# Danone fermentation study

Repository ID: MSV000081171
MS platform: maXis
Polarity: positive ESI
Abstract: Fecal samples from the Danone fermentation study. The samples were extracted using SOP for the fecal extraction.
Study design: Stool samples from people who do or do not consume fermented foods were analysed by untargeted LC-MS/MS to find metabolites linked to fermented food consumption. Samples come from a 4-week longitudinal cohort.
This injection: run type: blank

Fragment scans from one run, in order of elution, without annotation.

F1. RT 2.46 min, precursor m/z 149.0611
| ProductMz | I |
| --- | --- |
| 104.0048 | 2 |
| 105.0332 | 20 |
| 117.0902 | 2 |
| 135.1065 | 3 |
| 149.0591 | 100 |

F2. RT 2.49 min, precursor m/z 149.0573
| ProductMz | I |
| --- | --- |
| 105.0325 | 19 |
| 106.0355 | 3 |
| 107.0493 | 2 |
| 122.0197 | 1 |
| 123.1001 | 1 |
| 132.0020 | 2 |
| 135.1043 | 4 |
| 136.1098 | 2 |
| 137.9902 | 1 |
| 149.0598 | 100 |

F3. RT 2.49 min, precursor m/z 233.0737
| ProductMz | I |
| --- | --- |
| 105.0320 | 100 |
| 119.9761 | 33 |
| 179.0073 | 20 |
| 187.0281 | 19 |
| 194.9592 | 37 |
| 197.0080 | 56 |
| 209.0344 | 21 |
| 209.0608 | 75 |
| 210.2543 | 33 |
| 218.0824 | 45 |

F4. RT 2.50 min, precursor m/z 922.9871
| ProductMz | I |
| --- | --- |
| 165.0040 | 9 |
| 175.9927 | 6 |
| 236.9585 | 6 |
| 238.9551 | 8 |
| 247.9350 | 23 |
| 248.9211 | 6 |
| 259.9297 | 6 |
| 268.9294 | 10 |
| 299.9306 | 9 |
| 317.9404 | 8 |
| 319.9309 | 11 |
| 321.9261 | 38 |
| 337.1019 | 8 |
| 337.9474 | 8 |
| 341.9280 | 10 |
| 379.1707 | 8 |
| 411.9373 | 11 |
| 424.8169 | 6 |
| 433.9456 | 12 |
| 451.9486 | 7 |
| 453.9528 | 15 |
| 454.9346 | 7 |
| 523.9496 | 8 |
| 543.9480 | 9 |
| 545.9594 | 8 |
| 554.0235 | 6 |
| 565.9581 | 51 |
| 566.9537 | 11 |
| 675.9705 | 12 |
| 677.9807 | 55 |
| 678.9742 | 12 |
| 700.8703 | 6 |
| 789.9925 | 100 |
| 790.9795 | 15 |
| 873.2762 | 7 |
| 904.9107 | 6 |

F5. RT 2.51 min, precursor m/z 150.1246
| ProductMz | I |
| --- | --- |
| 77.0379 | 8 |
| 95.0435 | 6 |
| 105.0334 | 85 |
| 106.0410 | 8 |
| 119.0358 | 9 |
| 133.0059 | 6 |
| 134.0910 | 8 |
| 135.1050 | 19 |
| 150.1274 | 100 |

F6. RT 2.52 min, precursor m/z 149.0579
| ProductMz | I |
| --- | --- |
| 105.0336 | 20 |
| 135.1047 | 1 |
| 149.0598 | 100 |

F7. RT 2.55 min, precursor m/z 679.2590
| ProductMz | I |
| --- | --- |
| 118.9543 | 2 |
| 214.1353 | 2 |
| 272.8978 | 3 |
| 337.0602 | 3 |
| 337.1044 | 52 |
| 338.1086 | 19 |
| 339.1089 | 5 |
| 365.1367 | 100 |
| 366.0932 | 2 |
| 366.1397 | 25 |
| 367.1396 | 4 |
| 402.0135 | 4 |
| 408.8056 | 3 |
| 418.0300 | 4 |
| 428.3851 | 2 |
| 429.7695 | 3 |
| 435.0845 | 3 |
| 447.4008 | 3 |
| 456.8833 | 4 |
| 488.9754 | 4 |
| 504.9820 | 2 |
| 510.6507 | 4 |
| 524.8536 | 2 |
| 527.0959 | 3 |
| 571.9494 | 2 |
| 573.2988 | 4 |
| 574.4319 | 5 |
| 597.8954 | 4 |
| 607.4891 | 4 |
| 623.1323 | 3 |
| 624.3868 | 4 |
| 626.9974 | 3 |
| 639.0409 | 3 |
| 643.9572 | 3 |
| 644.3562 | 2 |
| 658.9736 | 2 |

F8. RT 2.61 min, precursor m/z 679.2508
| ProductMz | I |
| --- | --- |
| 288.2168 | 4 |
| 296.8519 | 3 |
| 321.8043 | 5 |
| 327.1870 | 3 |
| 333.1678 | 5 |
| 337.0679 | 4 |
| 337.1067 | 100 |
| 338.1080 | 24 |
| 339.1044 | 11 |
| 340.8593 | 5 |
| 351.9386 | 5 |
| 352.9715 | 4 |
| 365.1367 | 99 |
| 366.0908 | 3 |
| 366.1456 | 26 |
| 367.1448 | 12 |
| 368.1480 | 6 |
| 394.0010 | 3 |
| 400.1088 | 3 |
| 407.0496 | 3 |
| 435.2424 | 5 |
| 448.0482 | 4 |
| 455.7794 | 4 |
| 462.1146 | 3 |
| 475.0121 | 6 |
| 489.9319 | 3 |
| 499.0923 | 4 |
| 523.2367 | 5 |
| 542.8202 | 4 |
| 550.0012 | 3 |
| 577.8818 | 5 |
| 661.7745 | 3 |

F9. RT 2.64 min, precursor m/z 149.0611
| ProductMz | I |
| --- | --- |
| 95.0471 | 2 |
| 105.0349 | 13 |
| 149.0594 | 100 |

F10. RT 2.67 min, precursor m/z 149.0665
| ProductMz | I |
| --- | --- |
| 105.0326 | 100 |
| 127.0076 | 10 |
| 132.0030 | 27 |
| 135.1023 | 10 |

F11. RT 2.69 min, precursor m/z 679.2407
| ProductMz | I |
| --- | --- |
| 101.0217 | 3 |
| 105.0339 | 4 |
| 155.9843 | 5 |
| 192.8879 | 2 |
| 224.9224 | 5 |
| 243.0923 | 2 |
| 308.9191 | 3 |
| 312.9784 | 3 |
| 328.8271 | 2 |
| 336.7602 | 4 |
| 337.1076 | 67 |
| 338.1056 | 10 |
| 339.0898 | 2 |
| 355.9017 | 2 |
| 364.2808 | 2 |
| 365.1365 | 100 |
| 366.0844 | 4 |
| 366.1398 | 20 |
| 381.4165 | 4 |
| 382.1340 | 4 |
| 407.0588 | 2 |
| 409.9399 | 2 |
| 413.3698 | 3 |
| 444.0378 | 7 |
| 450.9227 | 2 |
| 489.5049 | 3 |
| 529.9016 | 3 |
| 563.8879 | 2 |
| 565.0385 | 2 |
| 598.2854 | 2 |
| 637.7504 | 3 |
| 642.9686 | 3 |
| 651.4019 | 4 |
| 662.1054 | 2 |

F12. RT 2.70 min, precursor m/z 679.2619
| ProductMz | I |
| --- | --- |
| 105.0338 | 2 |
| 149.8789 | 2 |
| 326.6969 | 3 |
| 337.1053 | 42 |
| 338.1019 | 6 |
| 365.1365 | 100 |
| 366.1406 | 21 |
| 367.1317 | 3 |
| 462.1006 | 2 |
| 554.1023 | 3 |
| 580.4634 | 2 |
| 628.0330 | 2 |
| 671.2049 | 2 |

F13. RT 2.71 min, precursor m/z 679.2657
| ProductMz | I |
| --- | --- |
| 130.0568 | 3 |
| 244.1104 | 2 |
| 313.9208 | 2 |
| 336.1985 | 4 |
| 337.1044 | 49 |
| 338.1142 | 3 |
| 339.1121 | 2 |
| 341.0860 | 2 |
| 365.1362 | 100 |
| 366.1393 | 26 |
| 367.1379 | 4 |
| 394.8462 | 2 |
| 397.8120 | 2 |
| 405.9231 | 3 |
| 431.0371 | 2 |
| 477.1113 | 2 |
| 485.0646 | 4 |
| 504.1253 | 3 |
| 506.1722 | 4 |
| 523.5518 | 2 |
| 540.7528 | 2 |
| 546.0192 | 2 |
| 577.6703 | 2 |
| 580.1086 | 3 |
| 609.6686 | 3 |
| 625.5723 | 2 |
| 635.7200 | 2 |
| 645.8820 | 2 |
| 654.0072 | 2 |
| 677.0776 | 2 |

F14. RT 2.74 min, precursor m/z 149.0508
| ProductMz | I |
| --- | --- |
| 88.0718 | 10 |
| 95.0528 | 6 |
| 105.0335 | 100 |
| 106.0369 | 7 |
| 121.0978 | 8 |
| 130.9716 | 8 |
| 132.0015 | 7 |

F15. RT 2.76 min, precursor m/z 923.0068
| ProductMz | I |
| --- | --- |
| 175.9858 | 4 |
| 185.9493 | 5 |
| 221.9498 | 5 |
| 246.9220 | 6 |
| 247.9331 | 16 |
| 250.9122 | 6 |
| 254.9753 | 7 |
| 256.9644 | 5 |
| 317.9348 | 7 |
| 319.9356 | 10 |
| 320.9198 | 5 |
| 321.9314 | 21 |
| 339.9373 | 6 |
| 341.9264 | 5 |
| 348.9736 | 4 |
| 431.9359 | 6 |
| 433.9455 | 12 |
| 451.9597 | 6 |
| 453.9500 | 16 |
| 454.9434 | 10 |
| 471.9730 | 5 |
| 516.9671 | 5 |
| 545.9600 | 12 |
| 563.9301 | 7 |
| 563.9665 | 5 |
| 565.9528 | 14 |
| 566.9490 | 5 |
| 635.9775 | 4 |
| 677.9039 | 6 |
| 677.9747 | 51 |
| 678.9823 | 10 |
| 789.9237 | 5 |
| 789.9904 | 47 |
| 790.9885 | 11 |
| 902.0420 | 5 |
| 923.0131 | 100 |

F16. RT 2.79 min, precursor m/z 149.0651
| ProductMz | I |
| --- | --- |
| 83.0258 | 6 |
| 95.0476 | 6 |
| 99.9863 | 7 |
| 105.0337 | 100 |
| 106.0364 | 6 |
| 122.0215 | 7 |
| 135.1092 | 10 |
| 140.9549 | 6 |

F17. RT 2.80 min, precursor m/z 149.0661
| ProductMz | I |
| --- | --- |
| 105.0342 | 100 |
| 106.0372 | 10 |
| 115.0059 | 11 |
| 116.9674 | 11 |
| 126.0434 | 17 |
| 134.0406 | 18 |
| 135.1097 | 45 |

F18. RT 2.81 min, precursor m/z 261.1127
| ProductMz | I |
| --- | --- |
| 99.9140 | 72 |
| 162.0040 | 56 |
| 194.9812 | 50 |
| 210.9700 | 50 |
| 216.0295 | 89 |
| 239.9988 | 67 |
| 243.0948 | 100 |
| 249.0467 | 61 |

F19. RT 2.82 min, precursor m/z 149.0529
| ProductMz | I |
| --- | --- |
| 105.0344 | 100 |
| 106.0374 | 6 |
| 126.0443 | 10 |
| 134.0971 | 7 |
| 135.1081 | 13 |

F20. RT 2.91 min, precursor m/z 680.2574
| ProductMz | I |
| --- | --- |
| 153.0564 | 5 |
| 262.9502 | 3 |
| 315.3773 | 4 |
| 334.8958 | 3 |
| 337.1040 | 77 |
| 338.1008 | 14 |
| 353.3535 | 3 |
| 362.9122 | 2 |
| 364.8393 | 3 |
| 364.9714 | 5 |
| 365.0326 | 6 |
| 365.1364 | 100 |
| 366.1392 | 32 |
| 367.1337 | 8 |
| 406.9826 | 3 |
| 416.8463 | 2 |
| 424.1120 | 3 |
| 440.7535 | 3 |
| 448.7834 | 4 |
| 457.9230 | 3 |
| 460.0318 | 3 |
| 465.8391 | 2 |
| 485.9146 | 4 |
| 495.0537 | 3 |
| 503.1385 | 3 |
| 546.4684 | 3 |
| 554.2385 | 4 |
| 556.9161 | 3 |
| 613.0207 | 3 |
| 615.4406 | 3 |
| 625.5347 | 3 |
| 625.5981 | 3 |
| 637.5623 | 3 |
| 646.8649 | 3 |
| 663.9070 | 3 |
| 677.2925 | 4 |

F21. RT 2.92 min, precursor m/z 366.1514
| ProductMz | I |
| --- | --- |
| 131.0275 | 79 |
| 138.0409 | 100 |
| 164.0779 | 75 |
| 177.0239 | 68 |
| 215.0182 | 79 |
| 236.0364 | 89 |
| 244.1104 | 89 |
| 245.0039 | 61 |
| 246.9315 | 93 |
| 273.0090 | 64 |
| 274.9227 | 64 |
| 282.8888 | 71 |
| 295.0422 | 71 |
| 307.9713 | 86 |
| 332.3008 | 79 |
| 336.0518 | 93 |
| 339.2070 | 71 |
| 340.9290 | 93 |
| 341.9124 | 68 |
| 359.9795 | 61 |
| 361.0492 | 61 |

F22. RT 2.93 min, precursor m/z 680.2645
| ProductMz | I |
| --- | --- |
| 120.0783 | 3 |
| 133.0837 | 2 |
| 173.0770 | 2 |
| 220.9223 | 3 |
| 226.9816 | 2 |
| 286.0396 | 2 |
| 296.9182 | 5 |
| 335.9755 | 3 |
| 337.1076 | 57 |
| 338.1050 | 15 |
| 339.1068 | 2 |
| 365.1363 | 100 |
| 366.1425 | 24 |
| 367.1385 | 6 |
| 380.3676 | 3 |
| 384.8452 | 3 |
| 420.8438 | 2 |
| 423.1150 | 3 |
| 430.8509 | 3 |
| 436.8487 | 3 |
| 444.0710 | 3 |
| 470.1299 | 3 |
| 524.4703 | 2 |
| 574.0169 | 2 |
| 585.0622 | 3 |
| 601.9381 | 3 |

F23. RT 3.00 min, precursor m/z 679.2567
| ProductMz | I |
| --- | --- |
| 90.9764 | 2 |
| 278.0038 | 3 |
| 280.8968 | 2 |
| 281.1165 | 3 |
| 322.9656 | 4 |
| 325.9901 | 3 |
| 336.4189 | 3 |
| 336.9305 | 4 |
| 337.1019 | 48 |
| 337.6799 | 3 |
| 338.0839 | 6 |
| 338.1086 | 13 |
| 365.0431 | 2 |
| 365.1349 | 100 |
| 366.1358 | 26 |
| 367.1508 | 6 |
| 380.9992 | 3 |
| 399.9784 | 4 |
| 404.1302 | 3 |
| 427.9821 | 3 |
| 474.7560 | 2 |
| 474.8205 | 3 |
| 475.1010 | 2 |
| 483.1776 | 2 |
| 483.9431 | 4 |
| 503.4305 | 3 |
| 506.8001 | 2 |
| 540.7474 | 2 |
| 542.9285 | 3 |
| 561.2614 | 3 |
| 569.0361 | 3 |
| 578.9322 | 3 |
| 583.5579 | 3 |
| 587.5358 | 2 |
| 615.5349 | 4 |
| 645.0496 | 2 |

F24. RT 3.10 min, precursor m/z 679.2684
| ProductMz | I |
| --- | --- |
| 177.0500 | 3 |
| 238.9702 | 3 |
| 261.2285 | 3 |
| 262.0220 | 3 |
| 316.9973 | 3 |
| 337.1046 | 68 |
| 337.9162 | 3 |
| 338.1055 | 12 |
| 339.1006 | 3 |
| 365.1355 | 100 |
| 366.1358 | 36 |
| 366.9879 | 2 |
| 367.1472 | 5 |
| 372.0356 | 2 |
| 408.8858 | 2 |
| 438.9699 | 3 |
| 449.7839 | 2 |
| 452.5108 | 2 |
| 466.7243 | 2 |
| 476.7296 | 2 |
| 500.8293 | 2 |
| 543.9733 | 4 |
| 549.2284 | 3 |
| 557.9934 | 3 |
| 559.1401 | 3 |
| 562.0328 | 2 |
| 565.1323 | 4 |
| 568.4526 | 2 |
| 568.9431 | 3 |
| 638.9189 | 2 |
| 658.9507 | 4 |

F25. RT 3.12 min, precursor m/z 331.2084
| ProductMz | I |
| --- | --- |
| 105.0353 | 4 |
| 124.1029 | 5 |
| 148.8167 | 4 |
| 149.0172 | 7 |
| 149.0602 | 100 |
| 150.0663 | 19 |
| 170.1191 | 4 |
| 186.8789 | 4 |
| 228.0078 | 4 |
| 237.0726 | 5 |
| 239.0771 | 4 |
| 261.0956 | 4 |
| 278.9337 | 3 |
| 313.0546 | 3 |
| 315.1760 | 5 |
| 331.2046 | 31 |

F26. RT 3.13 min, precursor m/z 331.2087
| ProductMz | I |
| --- | --- |
| 98.9714 | 3 |
| 105.0384 | 6 |
| 142.9399 | 3 |
| 149.0608 | 100 |
| 150.0634 | 12 |
| 158.9952 | 2 |
| 192.9142 | 3 |
| 193.0893 | 4 |
| 201.1279 | 4 |
| 208.1010 | 4 |
| 215.0217 | 4 |
| 228.9674 | 2 |
| 266.9781 | 3 |
| 267.0524 | 2 |
| 286.9318 | 3 |
| 288.8476 | 3 |
| 305.8636 | 3 |
| 315.0402 | 3 |
| 315.1207 | 3 |
| 329.1305 | 3 |
| 329.1923 | 11 |
| 331.2097 | 75 |

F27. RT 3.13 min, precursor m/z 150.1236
| ProductMz | I |
| --- | --- |
| 77.0406 | 14 |
| 105.0334 | 100 |
| 106.0376 | 19 |
| 118.0325 | 16 |
| 128.0148 | 8 |
| 131.9483 | 9 |
| 132.0016 | 9 |
| 135.1055 | 37 |

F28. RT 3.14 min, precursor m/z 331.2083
| ProductMz | I |
| --- | --- |
| 89.0594 | 3 |
| 90.9780 | 3 |
| 105.0348 | 2 |
| 106.0361 | 3 |
| 127.1449 | 3 |
| 133.0854 | 3 |
| 149.0593 | 75 |
| 150.0561 | 2 |
| 162.9885 | 3 |
| 167.1057 | 2 |
| 176.9932 | 2 |
| 178.9975 | 2 |
| 203.0629 | 2 |
| 208.0189 | 2 |
| 220.0590 | 2 |
| 222.9580 | 2 |
| 231.0169 | 2 |
| 241.0784 | 3 |
| 245.0416 | 3 |
| 248.9716 | 3 |
| 251.0556 | 2 |
| 262.9146 | 3 |
| 278.9520 | 2 |
| 280.1734 | 3 |
| 284.7132 | 3 |
| 301.2660 | 2 |
| 306.0431 | 2 |
| 309.1794 | 2 |
| 315.1178 | 2 |
| 318.0497 | 2 |
| 320.1251 | 2 |
| 329.1299 | 3 |
| 329.1917 | 17 |
| 331.2100 | 100 |

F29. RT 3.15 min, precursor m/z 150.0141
| ProductMz | I |
| --- | --- |
| 80.0573 | 21 |
| 99.0012 | 14 |
| 105.0345 | 100 |
| 134.9809 | 25 |
| 135.1029 | 69 |
| 150.0114 | 20 |

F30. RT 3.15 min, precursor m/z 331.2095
| ProductMz | I |
| --- | --- |
| 87.1113 | 3 |
| 105.0331 | 2 |
| 122.8756 | 2 |
| 131.9745 | 2 |
| 146.9932 | 3 |
| 149.0372 | 3 |
| 149.0605 | 82 |
| 150.0638 | 5 |
| 151.0997 | 2 |
| 160.9962 | 2 |
| 176.8991 | 2 |
| 215.0386 | 2 |
| 241.0210 | 2 |
| 242.7538 | 2 |
| 251.0478 | 2 |
| 260.9293 | 2 |
| 282.8956 | 2 |
| 287.0264 | 2 |
| 288.0859 | 2 |
| 292.9737 | 2 |
| 304.9878 | 2 |
| 306.1472 | 3 |
| 313.0574 | 2 |
| 316.1273 | 3 |
| 329.1911 | 6 |
| 331.2089 | 100 |
